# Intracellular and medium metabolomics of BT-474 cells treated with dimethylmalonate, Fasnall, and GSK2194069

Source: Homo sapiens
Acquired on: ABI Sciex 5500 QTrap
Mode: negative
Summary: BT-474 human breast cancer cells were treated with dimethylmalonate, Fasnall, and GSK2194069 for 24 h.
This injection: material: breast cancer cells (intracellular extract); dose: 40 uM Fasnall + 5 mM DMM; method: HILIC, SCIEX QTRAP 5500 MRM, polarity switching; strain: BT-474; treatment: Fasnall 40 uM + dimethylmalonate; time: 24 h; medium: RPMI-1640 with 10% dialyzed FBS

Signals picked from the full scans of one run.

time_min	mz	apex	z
0.79	269.249	1.6e3	-
1.43	93.035	1.6e3	-
1.50	143.108	1.1e5	-
1.52	269.249	4.7e4	-
1.54	253.217	2.0e5	-
1.57	255.230	1.3e6	-
1.57	227.202	4.9e4	-
1.62	78.960	2.6e3	-
1.62	78.960	1.5e3	-
1.62	78.960	1.3e3	-
1.65	93.035	2.2e5	-
1.65	195.045	1.6e5	-
2.58	59.014	5.3e5	-
2.72	93.035	5.5e5	-
2.75	195.045	5.1e5	-
2.77	73.030	8.1e6	-
2.77	88.052	2.2e5	-
2.80	78.960	3.8e3	-
2.80	78.960	3.0e3	-
2.80	78.960	1.9e3	-
3.06	71.014	3.9e5	-
3.06	87.009	2.4e5	-
3.30	78.960	7.0e2	-
3.43	78.960	3.8e2	-
3.55	78.960	5.9e2	-
3.80	147.045	1.1e6	-
3.96	78.960	5.0e2	-
4.16	78.960	6.7e2	-
4.31	78.960	1.5e3	-
4.33	408.011	2.9e2	-
4.41	78.960	4.5e3	-
4.60	408.011	1.8e3	-
4.66	408.011	1.9e3	-
4.84	78.960	1.4e4	-
4.84	408.011	3.7e2	-
4.88	78.960	2.8e4	-
4.92	78.960	4.2e4	-
4.98	78.960	4.1e4	-
5.01	78.960	2.9e4	-
5.17	87.009	3.2e4	-
5.20	78.960	1.4e3	-
5.32	78.960	3.1e3	-
5.37	78.960	1.0e4	-
5.40	78.960	1.8e4	-
5.45	78.960	5.0e4	-
5.48	78.960	4.4e4	-
5.48	408.011	3.0e4	-
5.50	78.960	5.2e4	-
5.53	408.011	2.9e4	-
5.55	78.960	4.2e4	-
5.58	78.960	3.8e4	-
5.78	78.960	3.3e3	-
5.83	78.960	2.3e3	-
5.88	78.960	3.2e3	-
5.90	120.012	1.8e4	-
5.90	408.011	2.3e3	-
6.06	272.900	1.1e5	-
6.12	88.040	1.4e5	-
6.12	78.960	5.2e3	-
6.12	408.011	2.8e3	-
6.12	78.960	2.1e3	-
6.15	78.960	9.4e3	-
6.15	408.011	5.2e3	-
6.18	87.009	6.8e3	-
6.23	78.960	2.5e4	-
6.23	408.011	1.1e4	-
6.26	408.011	1.4e4	-
6.29	88.040	2.1e6	-
6.29	78.960	2.1e4	-
6.32	128.035	3.1e6	-
6.32	88.040	2.1e6	-
6.32	78.960	2.3e4	-
6.32	408.011	1.1e4	-
6.34	102.056	7.7e6	-
6.37	78.960	1.2e4	-
6.43	79.957	4.3e6	-
6.43	78.960	5.8e3	-
6.54	78.960	2.0e3	-
6.57	88.040	1.8e6	-
6.57	115.004	4.7e5	-
6.68	78.960	1.5e3	-
6.74	74.007	1.9e3	-
6.80	73.033	9.6e5	-
6.80	99.009	1.2e5	-
6.80	78.960	6.5e2	-
7.00	120.012	3.6e4	-
7.06	408.011	5.9e2	-
7.12	78.960	1.6e3	-
7.15	120.012	4.2e5	-
7.15	74.007	1.0e5	-
7.18	120.012	3.1e5	-
7.18	78.960	1.4e3	-
7.18	408.011	8.9e2	-
7.24	115.004	1.1e5	-
7.31	71.014	1.4e5	-
7.37	115.004	5.8e5	-
7.37	71.014	2.0e5	-
7.58	120.012	5.8e3	-
7.83	120.012	5.8e3	-
7.86	426.020	3.2e2	-
7.96	408.011	7.6e2	-
8.36	74.007	1.0e3	-
8.86	111.009	9.8e5	-
8.88	173.009	8.7e4	-
12.93	131.083	4.4e6	-
12.93	156.078	3.0e5	-
